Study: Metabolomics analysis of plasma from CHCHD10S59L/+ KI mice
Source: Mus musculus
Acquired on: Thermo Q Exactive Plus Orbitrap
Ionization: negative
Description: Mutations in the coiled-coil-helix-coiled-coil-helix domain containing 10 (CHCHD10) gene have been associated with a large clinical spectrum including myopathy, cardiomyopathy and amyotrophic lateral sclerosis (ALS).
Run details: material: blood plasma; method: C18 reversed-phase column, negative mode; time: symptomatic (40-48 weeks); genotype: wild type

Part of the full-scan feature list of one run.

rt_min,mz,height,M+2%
0.87,96.968,8.5e7,-
0.87,216.928,1.7e7,-
0.87,78.958,1.1e7,-
0.87,336.888,6.1e6,-
0.87,198.917,3.7e6,-
0.87,352.862,3.3e6,-
0.87,196.894,3.2e6,-
0.87,396.992,2.9e6,-
0.87,456.847,1.6e6,-
0.87,472.821,1.6e6,-
0.87,230.007,1.4e6,-
0.87,333.060,1.4e6,-
0.87,371.948,1.2e6,-
0.87,102.956,1.2e6,-
0.88,194.946,1.2e7,-
0.88,176.935,9.1e6,-
0.88,314.906,4.5e6,-
0.88,232.902,4.2e6,-
0.88,330.880,1.5e6,-
0.88,259.023,1.5e6,-
0.88,292.073,1.5e6,-
0.88,434.865,1.4e6,-
0.88,154.927,1.5e7,-
0.88,278.982,7.3e6,-
0.88,162.838,7.2e6,30
0.88,160.841,7.1e6,-
0.88,156.924,4.7e6,-
0.88,170.901,3.2e6,-
0.88,274.888,2.4e6,-
0.88,383.101,2.3e6,-
0.88,199.969,2.2e6,-
0.88,212.887,1.8e6,-
0.88,303.921,1.8e6,-
0.88,221.834,1.6e6,-
0.88,259.809,1.5e6,-
0.88,257.811,1.4e6,-
0.88,172.898,1.3e6,-
0.88,377.086,1.3e6,-
0.88,290.861,1.2e6,-
0.89,92.927,1.4e7,-
0.89,94.924,1.1e7,-
0.89,108.901,5.2e6,-
0.89,110.898,3.5e6,-
0.89,323.079,1.4e6,-
0.91,105.018,1.7e6,-
0.91,173.092,2.1e6,-
0.92,199.037,3.1e6,36
0.93,197.808,1.2e8,49
0.93,195.811,8.7e7,-
0.93,201.802,1.3e7,-
0.93,193.815,4.9e6,-
0.93,196.811,1.9e6,-
0.94,215.067,1.1e8,1
0.94,237.049,9.8e6,-
0.94,314.993,4.3e6,-
0.94,253.023,3.6e6,8
0.94,321.966,1.5e6,28
0.94,453.125,1.4e6,-
0.95,203.067,8.4e6,-
0.95,313.045,7.3e6,-
0.95,233.078,4.4e6,-
0.95,335.027,3.4e6,-
0.95,216.928,2.3e6,-
0.95,221.834,1.9e6,-
0.95,259.808,1.6e6,-
0.95,96.968,3.5e7,-
0.95,132.945,5.6e6,-
0.95,194.946,3.2e6,-
0.95,176.935,2.6e6,-
0.95,199.969,2.3e6,-
0.95,134.942,1.9e6,-
0.95,302.993,1.7e6,-
0.95,257.811,1.6e6,-
0.95,196.894,1.4e6,-
0.96,180.841,3.4e6,-
0.96,178.843,4.0e6,-
0.97,80.915,1.4e6,-
0.98,172.842,2.5e6,-
0.98,132.899,3.2e6,-
0.99,209.808,1.7e6,-
0.99,135.894,8.0e6,-
1.00,174.839,2.4e6,-
1.00,245.752,2.3e6,-
1.00,134.894,7.2e7,-
1.00,136.891,2.3e7,-
1.00,241.758,1.3e7,64
1.00,239.760,6.0e6,-
1.00,137.891,2.6e6,-
1.00,155.865,2.2e6,-
1.00,80.915,1.7e6,-
1.00,285.708,1.2e6,-
1.01,78.918,1.5e6,-
1.01,209.833,1.8e6,-
1.04,157.862,1.4e6,-
1.04,122.893,1.2e6,-
1.05,207.836,5.3e6,-
1.05,205.839,5.0e6,-
1.05,61.987,3.3e6,-
1.05,133.013,2.0e6,-
1.05,215.868,1.8e6,-
1.05,164.839,1.5e6,-
1.06,297.734,1.7e6,56
1.06,162.842,1.7e6,-
1.06,295.737,1.3e6,-
1.06,217.865,1.2e6,-
1.07,261.073,3.6e6,-
1.08,313.066,1.1e7,-
1.08,329.040,3.2e6,7
1.08,347.004,2.1e6,-
1.09,233.078,1.0e7,-
1.09,191.019,2.7e6,-
1.09,379.972,1.3e6,-
1.11,605.157,6.0e6,-
1.11,658.069,1.9e6,-
1.11,389.062,1.9e6,-
1.12,621.131,2.0e6,-
1.13,153.868,3.7e6,-
1.13,229.048,2.5e6,29
1.13,606.160,1.4e6,-
1.15,160.024,2.0e6,-
1.15,239.077,1.5e6,-
1.15,417.083,1.2e6,-
1.16,152.001,3.2e6,-
1.16,477.077,2.5e6,-
1.16,184.985,1.4e6,-
1.16,103.919,1.1e6,-
1.16,343.995,1.5e8,2
1.16,342.000,9.6e6,-
1.16,688.998,5.0e6,-
1.16,137.891,1.8e6,-
1.16,144.922,1.7e6,-
1.18,636.086,2.0e7,-
1.18,444.093,2.5e6,-
1.18,343.004,1.2e6,-
1.18,132.922,1.5e6,-
1.18,634.091,1.3e6,-
1.19,115.920,1.2e7,-
1.19,116.920,1.4e6,-
1.22,639.095,2.6e6,-
1.22,638.091,1.7e6,-
1.23,89.023,2.3e8,-
1.23,188.949,1.6e6,-
1.24,110.975,2.9e6,-
1.24,99.924,2.1e6,-
1.24,578.081,1.7e6,-
1.25,243.968,4.2e6,-
1.25,403.067,3.2e6,-
1.25,290.953,1.3e6,-
1.25,90.026,8.1e6,-
1.25,637.090,5.5e6,-
1.25,187.041,2.2e6,-
1.25,221.012,1.4e6,-
1.25,91.027,1.7e6,-
1.27,392.011,5.1e6,-
1.29,389.015,1.5e6,-
1.30,585.180,1.6e6,-
1.30,291.084,9.1e8,2
1.30,273.073,2.5e6,-
1.33,391.009,2.7e7,-
1.33,583.175,2.1e7,-
1.33,340.000,1.5e6,-
1.33,247.094,2.6e6,-
1.33,294.092,1.8e6,-
1.35,132.922,1.8e6,-
1.35,290.954,1.3e6,-
1.35,96.959,1.2e6,-
1.37,87.007,2.4e6,-
1.40,193.023,1.5e6,-
1.41,87.007,2.7e6,-
1.43,191.019,1.0e8,-
1.43,638.147,3.3e6,7
1.44,111.008,8.8e6,-
1.46,87.007,2.3e6,-
1.46,346.056,5.0e6,-
1.46,389.051,2.5e6,-
1.47,180.066,3.2e6,-
1.48,645.089,1.4e6,-
1.50,115.920,8.2e6,-
1.50,157.900,1.3e6,-
1.50,166.017,2.2e6,-
1.53,352.997,1.0e7,58
1.53,356.993,3.9e6,-
1.57,170.832,2.1e6,-
1.57,168.835,1.4e6,-
1.58,145.013,1.2e6,-
1.60,353.011,1.8e6,-
1.63,288.877,2.2e6,94
1.64,128.034,2.7e7,-
1.64,369.006,8.3e6,-
1.64,151.025,4.1e6,-
1.64,285.990,2.6e6,-
1.66,117.018,8.8e6,1
1.70,197.808,8.3e6,46
1.70,195.811,6.4e6,-
1.76,207.836,1.6e6,-
1.78,205.839,1.6e6,-
1.86,243.062,1.4e6,-
1.93,103.039,1.6e7,-
1.93,247.963,3.4e6,-
1.93,259.999,1.2e6,-
1.94,227.905,4.0e6,-
1.94,229.902,2.4e6,-
1.94,253.919,1.4e6,-
2.07,247.963,1.3e6,-
2.24,68.994,1.5e6,-
2.32,103.039,8.0e6,1
2.44,96.959,6.3e7,-
2.44,98.955,3.2e6,-
2.44,241.883,3.0e6,-
3.39,164.071,6.0e6,-
4.00,207.931,3.0e6,-
4.31,235.926,4.2e6,-
4.48,144.066,1.5e6,-
5.15,241.083,1.2e6,2
5.28,203.082,9.5e6,1
5.28,271.071,1.4e6,-
5.34,194.045,1.4e6,-
5.44,117.055,6.7e6,-
5.64,158.081,1.4e6,-
5.66,218.103,3.7e6,1
5.77,202.108,1.9e6,-
5.82,144.066,3.8e6,-
5.90,115.039,2.7e6,-
5.92,200.092,1.5e6,-
5.96,137.023,2.0e6,-
6.03,181.050,3.6e6,1
6.19,208.061,1.8e6,-
6.32,145.050,5.9e6,-
6.40,144.045,1.4e6,-
6.50,259.130,1.3e6,2
6.58,158.081,2.5e6,-
6.78,138.055,7.3e6,-
6.89,216.981,2.3e6,-
6.90,244.119,1.5e6,-
6.91,121.028,7.0e6,1
7.01,158.081,1.2e6,-
7.03,188.986,1.5e7,-
7.12,178.050,5.1e7,-
7.12,134.060,3.0e6,-
7.12,246.039,4.0e6,1
7.14,200.092,2.2e6,-
7.31,180.033,1.1e6,-
7.31,172.097,2.4e7,1
7.31,240.085,1.8e6,-
7.48,230.997,2.8e6,-
7.55,159.065,3.8e6,-
7.64,172.040,1.3e7,-
7.71,235.072,2.2e6,2
7.73,401.203,1.3e6,4
7.77,192.066,5.4e6,-
7.90,158.081,3.4e6,1
7.91,172.991,2.4e7,1
8.00,131.070,2.7e6,-
8.06,287.162,1.6e6,2
8.09,290.173,4.2e6,-
8.12,158.081,6.0e6,1
8.16,212.002,1.1e7,-
8.21,216.124,1.6e6,-
8.29,293.118,3.3e6,4
8.36,241.119,4.0e6,-
8.37,363.121,1.2e6,3
8.41,129.055,1.8e6,-
8.50,215.002,1.2e6,5
8.52,192.066,5.6e6,-
8.52,221.947,2.0e6,-
8.53,174.955,5.5e6,-
8.53,208.061,3.1e6,-
8.55,172.097,3.6e6,-
8.57,182.082,1.2e6,-
8.62,115.920,1.4e7,-
8.63,598.303,1.2e6,-
8.64,286.039,3.2e7,-
8.64,222.090,7.1e6,35
8.64,231.077,3.8e6,-
8.64,208.095,3.0e6,-
8.64,134.894,2.6e6,-
8.64,305.013,2.3e6,-
8.64,377.136,2.1e6,-
8.64,284.045,1.6e6,-
8.64,186.113,1.3e9,-
8.64,395.217,2.3e7,4
8.64,125.096,1.8e7,-
8.64,373.235,1.8e7,3
8.64,456.158,2.6e6,-
8.64,457.188,2.4e6,-
8.64,204.066,1.8e6,-
8.65,115.920,1.8e7,-
8.65,142.123,2.9e6,-
8.65,659.273,1.4e6,-
8.65,168.102,1.3e6,-
8.65,254.101,4.1e7,1
8.65,463.205,3.4e6,-
8.65,270.075,1.3e6,-
8.67,214.108,3.3e6,-
8.67,244.072,3.2e6,-
8.67,331.037,1.3e6,-
8.68,224.056,3.1e6,-
8.68,322.089,2.7e6,-
8.69,316.072,1.7e6,-
8.71,144.045,6.2e6,-
8.74,116.920,2.6e6,-
8.74,221.947,2.3e6,-
8.74,235.926,2.2e6,-
8.74,230.140,2.0e6,-
8.74,99.925,1.6e6,-
8.75,216.124,3.3e6,-
8.75,234.135,3.3e6,1
8.75,207.931,1.2e6,-
8.75,238.122,1.2e6,28
8.75,248.151,2.2e6,-
8.76,144.923,1.4e6,-
8.76,172.097,1.2e6,-
8.77,145.050,1.2e6,-
8.79,99.925,1.3e6,-
8.80,426.191,1.7e6,3
8.81,245.013,3.4e6,5
8.81,247.119,1.9e6,-
8.82,129.055,1.1e7,1
8.83,184.097,5.1e6,-
8.83,164.035,2.0e6,-
8.83,197.043,1.3e6,-
8.84,245.093,1.6e6,-
8.84,206.082,2.1e6,-
8.84,226.108,3.2e6,-
8.91,195.063,1.7e7,1
8.91,263.052,2.4e6,-
8.91,257.035,1.5e6,-
8.91,173.081,1.0e8,1
8.91,111.080,3.5e6,-
8.91,369.154,1.3e6,3
8.92,359.126,1.5e6,-
8.92,172.097,2.1e6,-
8.92,242.140,2.1e6,-
8.93,99.925,1.2e6,-
8.95,206.082,1.3e6,-
8.98,184.097,1.4e6,-
9.00,258.135,1.6e6,-
9.02,157.086,3.0e6,-
9.04,121.028,1.5e6,-
9.05,210.113,4.7e6,-
9.09,174.055,1.9e6,-
9.09,190.051,1.5e6,-
9.09,129.055,8.1e6,-
9.09,187.007,2.5e6,5
9.09,197.043,1.2e6,-
9.11,171.066,2.7e6,-
9.14,218.082,1.2e6,-
9.20,204.066,3.1e6,-
9.22,228.124,1.2e6,-
9.23,254.140,2.0e6,-
9.31,144.923,1.2e6,-
9.35,241.108,5.4e6,1
9.35,238.072,2.1e6,-
9.38,214.145,1.2e6,-
9.38,240.124,5.2e6,1
9.38,246.992,1.5e6,4
9.38,99.925,1.4e6,-
9.39,217.108,1.5e6,-
9.43,189.113,6.4e6,1
9.43,257.101,1.1e6,-
9.45,268.117,1.7e6,-
9.46,200.129,1.8e7,-
9.46,254.140,3.3e6,-
9.46,210.150,2.0e6,-
9.47,297.098,5.0e6,2
9.50,137.023,1.5e6,-
9.51,261.135,3.0e6,2
9.55,238.072,2.6e6,-
9.56,385.235,4.9e6,3
9.57,189.113,5.7e6,-
9.58,243.124,1.8e6,-
9.58,230.997,8.4e7,4
9.59,151.039,5.2e6,-
9.60,298.985,1.9e6,5
9.61,268.156,1.8e6,-
9.68,231.124,1.8e6,-
9.69,371.219,2.5e6,4
9.70,187.097,2.9e8,1
9.70,209.079,3.9e7,1
9.70,224.129,3.4e7,1
9.70,125.096,9.6e6,-
9.70,397.185,7.3e6,3
9.70,277.067,4.2e6,-
9.70,413.149,1.6e6,-
9.71,419.167,4.8e6,4
9.71,271.050,2.6e6,-
9.71,441.149,1.6e6,-
9.71,435.131,1.2e6,-
9.77,187.007,1.7e7,-
9.79,145.086,2.5e6,-
9.79,188.010,1.2e6,-
9.81,171.102,1.3e7,-
9.81,239.090,1.4e6,-
9.82,153.018,6.0e6,-
9.83,212.129,2.6e6,-
9.83,383.219,2.3e6,-
9.86,268.156,4.1e6,1
9.86,243.124,3.9e6,1
9.86,222.080,1.2e6,-
9.87,341.209,2.0e6,3
